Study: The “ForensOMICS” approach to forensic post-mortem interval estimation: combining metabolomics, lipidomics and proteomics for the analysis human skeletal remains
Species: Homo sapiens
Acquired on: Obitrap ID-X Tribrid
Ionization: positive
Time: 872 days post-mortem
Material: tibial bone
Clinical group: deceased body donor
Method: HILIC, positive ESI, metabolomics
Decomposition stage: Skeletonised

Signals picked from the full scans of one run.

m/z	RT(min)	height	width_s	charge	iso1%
379.2948	2.15	2.4e5	4	-	-
378.2631	2.15	2.4e5	6	-	-
242.1743	2.15	2.4e5	6	-	-
167.1061	2.15	2.3e5	3	-	-
304.1897	2.15	2.2e5	6	-	-
376.3202	2.15	2.1e5	4	-	-
358.2218	2.15	2.1e5	5	-	-
133.1007	2.15	2.0e5	8	-	-
219.1372	2.15	2.0e5	5	-	-
197.1530	2.15	1.9e5	8	-	-
436.3050	2.15	1.8e5	4	-	-
252.1586	2.15	1.5e5	5	-	-
408.2735	2.15	1.5e5	6	-	-
394.2578	2.15	1.4e5	7	-	-
179.1424	2.16	4.7e5	6	-	-
273.1840	2.16	2.5e5	8	-	-
268.1900	2.16	2.4e5	6	-	-
266.1743	2.16	2.1e5	4	-	-
362.2530	2.16	1.9e5	6	-	-
223.1684	2.17	4.2e5	11	-	-
330.2263	2.17	4.1e5	4	-	-
170.1169	2.17	4.1e5	4	-	-
548.0474	2.17	3.9e5	5	-	-
416.2999	2.17	3.8e5	4	-	-
312.2157	2.17	3.3e5	6	-	-
347.2421	2.17	3.2e5	7	-	-
135.1163	2.17	3.1e5	6	-	-
286.2004	2.17	2.6e5	8	-	-
272.1848	2.17	2.5e5	11	-	-
366.2270	2.17	2.3e5	7	-	-
310.1999	2.17	2.1e5	4	-	-
355.2574	2.17	2.0e5	2	-	-
334.2001	2.17	2.0e5	6	-	-
338.1947	2.17	1.9e5	3	-	-
315.1945	2.17	1.8e5	3	-	-
442.3146	2.17	1.5e5	4	-	-
342.2267	2.18	5.0e5	4	-	-
317.2102	2.18	4.6e5	5	-	-
377.2315	2.18	4.4e5	5	-	-
188.1275	2.18	4.2e5	3	-	-
640.4765	2.18	3.6e5	5	-	-
267.1945	2.18	3.0e5	9	-	-
329.2461	2.18	3.0e5	5	-	-
374.2532	2.18	2.9e5	4	-	-
433.2802	2.18	2.8e5	10	-	-
298.2003	2.18	2.7e5	20	-	-
237.1476	2.18	2.7e5	6	-	-
259.2047	2.18	2.6e5	13	-	-
288.2160	2.18	2.6e5	3	-	-
171.1009	2.18	2.5e5	6	-	-
318.2264	2.18	2.5e5	3	-	-
151.1112	2.18	2.5e5	8	-	-
785.5405	2.18	2.3e5	4	-	-
119.0850	2.18	2.2e5	4	-	-
328.2103	2.18	1.9e5	3	-	-
375.2155	2.18	1.8e5	3	-	-
236.1272	2.18	1.8e5	4	-	-
305.2102	2.18	1.6e5	4	-	-
180.1013	2.18	1.5e5	3	-	-
360.2851	2.18	1.5e5	2	-	-
253.1425	2.18	1.4e5	7	-	-
202.1431	2.19	4.8e5	5	-	-
285.2051	2.19	4.7e5	5	-	-
395.2404	2.19	4.6e5	8	-	-
224.1273	2.19	4.5e5	3	-	-
235.1684	2.19	3.8e5	6	-	-
349.1986	2.19	3.3e5	3	-	-
375.2736	2.19	3.3e5	6	-	-
678.5133	2.19	3.2e5	3	-	-
316.2108	2.19	3.1e5	5	-	-
667.4119	2.19	3.1e5	2	2	88
240.1586	2.19	2.8e5	11	-	-
193.1216	2.19	2.6e5	7	-	-
357.2464	2.19	1.8e5	3	-	-
587.4141	2.19	1.7e5	4	-	-
299.1993	2.19	1.7e5	4	-	-
137.0956	2.19	1.7e5	7	-	-
125.0956	2.19	1.4e5	6	-	-
325.1993	2.20	4.5e5	6	-	-
362.3045	2.20	4.2e5	3	-	-
284.2210	2.20	3.9e5	3	-	-
396.2350	2.20	3.8e5	9	-	-
369.2035	2.20	3.1e5	4	-	-
209.1368	2.20	2.9e5	6	-	-
190.1430	2.20	2.4e5	6	-	-
247.1684	2.20	2.0e5	6	-	-
380.2413	2.20	1.9e5	4	-	-
714.3991	2.20	1.6e5	2	-	-
689.9259	2.21	1.6e5	6	-	-
368.4247	2.21	1.6e5	3	-	-
483.3026	2.22	4.7e5	5	-	-
196.1325	2.22	2.0e5	4	-	-
379.2491	2.24	4.7e5	8	1	16
392.3153	2.24	4.1e5	6	-	-
373.2580	2.24	3.9e5	9	-	-
396.3101	2.24	3.2e5	8	-	-
363.2190	2.24	3.0e5	9	-	-
688.4824	2.24	2.1e5	6	2	105
238.1429	2.24	2.0e5	7	-	-
542.4187	2.24	1.9e5	6	-	-
214.1430	2.24	1.5e5	4	-	-
397.3049	2.24	1.4e5	2	-	-
616.0914	2.24	1.4e5	3	-	-
417.2241	2.24	1.1e5	12	-	-
284.3301	2.25	4.3e5	2	-	-
379.2951	2.25	3.9e5	4	-	-
223.1531	2.25	3.7e5	3	-	-
323.1828	2.25	2.7e5	9	-	-
424.2665	2.25	2.7e5	3	-	-
390.2845	2.25	2.6e5	10	-	-
483.8042	2.25	2.6e5	6	-	-
601.4146	2.25	2.4e5	4	-	-
253.1789	2.25	2.2e5	6	-	-
428.4086	2.25	2.2e5	2	-	-
336.2152	2.25	2.0e5	9	-	-
424.3778	2.25	1.8e5	6	-	-
665.4169	2.25	1.6e5	20	-	-
438.3931	2.25	1.2e5	3	-	-
689.4250	2.26	1.9e5	3	-	-
256.1535	2.26	9.6e4	5	-	-
384.2739	2.26	9.5e4	4	-	-
573.7301	2.27	1.5e5	6	-	-
320.2574	2.27	1.3e5	3	-	-
710.9969	2.27	1.2e5	3	-	-
296.1841	2.27	1.1e5	7	-	-
304.2108	2.27	1.1e5	3	-	-
338.1947	2.27	8.3e4	3	-	-
388.2689	2.28	3.6e5	7	-	-
733.0093	2.28	1.7e5	4	-	-
269.2102	2.28	1.5e5	8	-	-
446.3469	2.28	1.1e5	3	-	-
279.1582	2.28	9.8e4	6	-	-
346.2761	2.28	9.1e4	20	-	-
268.1533	2.28	8.6e4	4	-	-
341.2510	2.28	7.8e4	5	-	-
410.3622	2.28	3.5e5	6	-	-
210.1481	2.28	2.1e5	4	-	-
419.2400	2.28	1.9e5	14	-	-
590.4746	2.28	1.7e5	6	-	-
378.3000	2.28	1.5e5	5	-	-
376.2477	2.28	1.2e5	8	-	-
217.1943	2.28	1.1e5	5	-	-
181.0965	2.28	8.9e4	5	-	-
270.1690	2.28	8.1e4	8	-	-
242.1742	2.28	7.0e4	5	-	-
711.4374	2.29	1.0e5	5	-	-
228.1586	2.30	3.2e5	5	-	-
483.3758	2.30	1.5e5	8	-	-
273.1841	2.30	1.1e5	3	-	-
312.2156	2.30	1.1e5	4	-	-
574.4803	2.31	4.1e5	8	1	46
181.1217	2.31	3.9e5	5	-	-
527.3283	2.31	3.5e5	6	2	45
667.1319	2.31	2.6e5	10	-	-
613.7618	2.31	2.3e5	7	-	-
163.1111	2.31	2.2e5	5	-	-
754.5211	2.31	2.1e5	2	-	-
435.3212	2.31	2.0e5	5	-	-
292.2262	2.31	1.9e5	5	-	-
732.5086	2.31	1.5e5	7	-	-
376.3207	2.31	1.3e5	3	-	-
289.2114	2.31	1.3e5	3	-	-
516.4037	2.31	1.2e5	4	-	-
251.1634	2.31	1.2e5	11	-	-
282.1094	2.31	1.1e5	3	-	-
718.4924	2.31	1.1e5	4	-	-
302.2062	2.31	1.0e5	2	-	-
306.2420	2.31	1.0e5	3	-	-
493.6495	2.31	9.6e4	16	-	-
153.1268	2.31	9.4e4	4	-	-
346.2005	2.31	9.0e4	5	-	-
433.3054	2.31	8.3e4	3	-	-
397.3499	2.32	4.9e5	8	-	-
170.1170	2.32	4.5e5	5	-	-
228.2678	2.32	2.1e5	3	-	-
258.2782	2.32	2.0e5	4	-	-
448.3412	2.32	2.0e5	5	-	-
549.8431	2.32	2.0e5	5	-	-
251.1997	2.32	1.7e5	13	-	-
203.1093	2.32	1.3e5	2	-	-
777.0361	2.32	1.2e5	4	-	-
369.2743	2.32	1.0e5	4	-	-
146.1170	2.32	9.6e4	4	-	-
210.1116	2.32	8.9e4	3	-	-
334.2366	2.33	1.1e5	6	-	-
219.1372	2.33	8.3e4	6	-	-
365.2795	2.35	3.4e5	5	1	31
358.2580	2.35	2.5e5	7	-	-
557.9133	2.35	2.3e5	23	-	-
412.3051	2.35	2.1e5	6	-	-
608.3835	2.35	1.5e5	12	-	-
220.2053	2.35	1.3e5	2	-	-
731.9582	2.35	1.2e5	4	-	-
290.2105	2.35	1.1e5	4	-	-
332.2210	2.35	1.0e5	8	-	-
445.2875	2.35	8.0e4	8	-	-
596.5082	2.35	7.9e4	8	-	-
555.3518	2.35	7.8e4	6	-	-
933.1375	2.36	4.7e5	5	-	-
549.3416	2.36	4.6e5	5	-	-
266.1741	2.36	4.1e5	10	-	-
602.4403	2.36	3.9e5	6	-	-
836.0851	2.36	3.9e5	2	-	-
571.3543	2.36	3.3e5	4	2	35
412.3415	2.36	3.2e5	10	-	-
778.5447	2.36	3.0e5	2	-	-
948.7157	2.36	2.8e5	5	1	54
533.7163	2.36	2.7e5	4	3	79
646.4673	2.36	2.6e5	2	-	-
904.6897	2.36	2.6e5	5	1	91
860.6638	2.36	2.5e5	6	1	44
535.9004	2.36	2.4e5	5	-	-
527.9030	2.36	2.3e5	5	-	-
428.3362	2.36	2.2e5	4	-	-
816.6381	2.36	2.1e5	4	1	70
513.8874	2.36	2.1e5	7	-	-
668.4797	2.36	2.1e5	5	-	-
992.7427	2.36	2.1e5	6	1	55
728.5860	2.36	1.9e5	6	-	-
546.4495	2.36	1.8e5	6	-	-
798.5471	2.36	1.7e5	4	-	-
740.5062	2.36	1.7e5	4	-	-
395.3041	2.36	1.7e5	11	-	-
772.6118	2.36	1.7e5	8	-	-
364.2838	2.36	1.7e5	6	-	-
640.5339	2.36	1.6e5	6	-	-
964.7118	2.36	1.5e5	2	-	-
762.5174	2.36	1.5e5	4	1	66
537.6751	2.36	1.4e5	9	3	112
435.2869	2.36	1.4e5	4	-	-
621.3911	2.36	1.3e5	9	-	-
567.0255	2.36	1.3e5	5	-	-
603.0809	2.36	1.3e5	3	-	-
288.1949	2.36	1.3e5	5	-	-
577.3651	2.36	1.3e5	6	-	-
705.0101	2.36	1.2e5	5	-	-
227.1381	2.36	1.2e5	5	-	-
267.1195	2.36	1.1e5	4	-	-
382.2947	2.36	1.0e5	5	-	-
696.4352	2.36	9.8e4	7	-	-
338.2313	2.36	9.0e4	10	-	-
616.9574	2.36	9.0e4	9	-	-
358.2216	2.36	7.5e4	3	-	-
194.1169	2.38	4.2e5	5	-	-
599.3780	2.38	1.1e5	16	-	-
295.1255	2.38	7.8e4	4	-	-
483.8771	2.38	7.7e4	5	-	-
273.1436	2.39	1.9e5	4	-	-
408.3102	2.39	1.8e5	8	-	-
505.8898	2.39	1.7e5	7	-	-
303.2308	2.39	1.3e5	9	-	-
328.2472	2.39	1.3e5	7	-	-
304.1898	2.39	1.0e5	8	-	-
660.9843	2.39	1.0e5	4	-	-
264.1949	2.39	6.5e4	9	-	-
524.7073	2.39	6.5e4	6	-	-
294.2053	2.39	5.8e4	2	-	-
997.6725	2.40	5.2e5	5	2	121
214.2522	2.40	4.3e5	4	-	-
430.2975	2.40	4.1e5	4	-	-
348.2890	2.40	2.7e5	8	1	27
200.2366	2.40	2.6e5	5	-	-
593.3675	2.40	2.1e5	4	2	62
350.2684	2.40	1.1e5	10	-	-
687.9323	2.40	1.1e5	13	-	-
256.1898	2.40	1.1e5	11	-	-
725.8336	2.40	1.1e5	5	-	-
432.3312	2.40	9.6e4	5	-	-
396.2887	2.40	9.5e4	3	-	-
296.1835	2.40	9.5e4	6	-	-
534.3859	2.40	9.2e4	5	-	-
491.8745	2.40	9.2e4	8	-	-
378.2635	2.40	8.5e4	5	-	-
380.2793	2.40	7.7e4	6	-	-
414.2841	2.40	7.7e4	9	-	-
512.4143	2.40	4.9e4	5	-	-
287.0799	2.41	3.4e5	7	-	-
342.2630	2.41	1.9e5	4	-	-
407.2896	2.41	9.4e4	3	-	-
174.1119	2.42	8.4e4	5	-	-
428.2820	2.44	2.6e5	4	-	-
275.1381	2.44	2.4e5	6	-	-
180.1013	2.44	2.2e5	8	-	-
354.2996	2.44	1.8e5	7	-	-
202.0770	2.44	1.6e5	16	-	-
480.3308	2.44	1.4e5	6	-	-
360.2739	2.44	1.3e5	9	-	-
552.3506	2.44	1.2e5	5	-	-
367.2685	2.44	9.8e4	12	-	-
425.3102	2.44	9.6e4	5	-	-
558.8865	2.44	9.5e4	6	-	-
364.2471	2.44	9.3e4	6	-	-
192.1376	2.44	8.5e4	10	-	-
739.1712	2.45	4.0e5	5	3	130
753.8462	2.45	3.2e5	3	3	117
570.3952	2.45	1.4e5	5	-	-
337.2476	2.45	1.4e5	10	-	-
665.9191	2.45	1.2e5	16	-	-
581.1499	2.45	1.2e5	7	-	-
740.5079	2.45	6.3e4	4	-	-
715.1520	2.46	4.4e5	4	3	104
729.8279	2.46	3.1e5	2	3	123
236.1637	2.46	2.6e5	10	-	-
768.5221	2.46	2.1e5	5	3	133
368.2427	2.46	2.1e5	30	-	-
783.5322	2.46	1.3e5	5	3	115
643.4039	2.46	1.3e5	16	-	-
569.8934	2.46	1.2e5	4	-	-
508.3245	2.46	1.2e5	9	-	-
580.9000	2.46	1.1e5	6	-	-
384.3468	2.46	1.0e5	10	-	-
131.1619	2.46	1.0e5	9	-	-
731.9582	2.46	1.0e5	7	-	-
334.2732	2.46	8.7e4	5	-	-
603.1639	2.46	7.5e4	4	-	-
366.2634	2.46	7.3e4	9	-	-
581.7012	2.46	5.9e4	7	-	-
336.2523	2.46	5.3e4	5	-	-
570.1445	2.47	1.4e5	6	-	-
567.3606	2.47	1.3e5	5	-	-
329.0042	2.47	1.3e5	17	-	-
260.1637	2.47	9.5e4	5	-	-
251.1843	2.47	8.5e4	9	-	-
466.3134	2.47	8.0e4	5	-	-
514.3889	2.47	6.3e4	8	-	-
142.1221	2.48	4.0e5	6	-	-
152.1065	2.48	3.7e5	6	-	-
402.2665	2.48	2.9e5	4	-	-
591.9061	2.48	2.1e5	3	-	-
125.0957	2.48	1.8e5	6	-	-
508.6585	2.48	1.8e5	3	-	-
744.5028	2.48	1.7e5	5	3	155
124.1116	2.48	1.6e5	6	-	-
172.0962	2.48	1.1e5	6	-	-
142.0859	2.48	8.7e4	3	-	-
173.4608	2.50	4.0e5	3	-	-
188.1275	2.50	3.3e5	7	-	-
275.1844	2.50	3.3e5	17	-	-
340.1958	2.50	1.7e5	4	-	-
248.1250	2.50	1.2e5	5	-	-
577.3653	2.50	1.1e5	8	-	-
581.4011	2.50	1.0e5	6	-	-
327.2004	2.50	9.5e4	16	-	-
151.0960	2.50	9.4e4	15	-	-
469.3603	2.50	8.0e4	7	-	-
596.3760	2.50	7.3e4	8	-	-
468.3881	2.50	6.2e4	7	-	-
835.5833	2.51	4.0e5	6	-	-
295.1507	2.51	3.7e5	13	-	-
153.0905	2.51	2.9e5	5	-	-
612.7591	2.51	2.4e5	5	-	-
774.1879	2.51	1.7e5	2	-	-
876.6593	2.51	1.6e5	6	-	-
135.0800	2.51	1.5e5	6	-	-
523.3343	2.51	1.4e5	8	-	-
843.5815	2.51	1.4e5	5	-	-
374.2535	2.51	1.4e5	6	-	-
107.0851	2.51	1.3e5	6	-	-
567.0256	2.51	1.2e5	5	-	-
759.1778	2.51	1.2e5	4	-	-
585.1495	2.51	1.1e5	5	-	-
211.1128	2.51	9.6e4	5	-	-
419.3150	2.51	9.5e4	11	-	-
364.1859	2.51	8.8e4	3	-	-
910.1205	2.51	8.3e4	5	-	-
735.0212	2.51	8.3e4	8	-	-
798.2074	2.51	7.7e4	2	3	112
393.2093	2.51	6.5e4	5	-	-
638.9714	2.51	6.4e4	5	-	-
611.0519	2.51	6.2e4	5	-	-
689.4900	2.53	4.8e5	6	1	38
258.1692	2.53	3.7e5	8	-	-
209.1376	2.53	2.6e5	5	-	-
244.1325	2.53	2.2e5	4	-	-
399.2170	2.53	1.4e5	5	-	-
642.1100	2.53	1.0e5	4	-	-
696.4353	2.53	9.7e4	8	-	-
118.0858	2.53	9.0e4	12	-	-
865.5935	2.53	8.0e4	5	2	103
394.3517	2.53	7.8e4	6	-	-
753.4692	2.53	7.6e4	5	-	-
376.2504	2.53	7.6e4	4	-	-
775.4830	2.53	7.3e4	3	2	91
506.3914	2.53	6.5e4	6	-	-
709.9444	2.53	6.5e4	2	-	-
601.4376	2.54	4.5e5	16	-	-
704.5089	2.54	4.0e5	6	-	-
326.3772	2.54	3.0e5	6	-	-
282.1671	2.54	2.7e5	5	-	-
857.5962	2.54	2.2e5	5	-	-
252.1200	2.54	2.0e5	4	-	-
821.5684	2.54	1.9e5	6	-	-
491.3729	2.54	1.7e5	23	2	61
684.5605	2.54	1.4e5	6	-	-
880.1112	2.54	1.4e5	5	2	67
580.4279	2.54	1.3e5	16	-	-
682.9970	2.54	1.1e5	12	-	-
902.1241	2.54	1.1e5	6	-	-
731.4570	2.54	1.1e5	4	-	-
844.0814	2.54	1.1e5	5	-	-
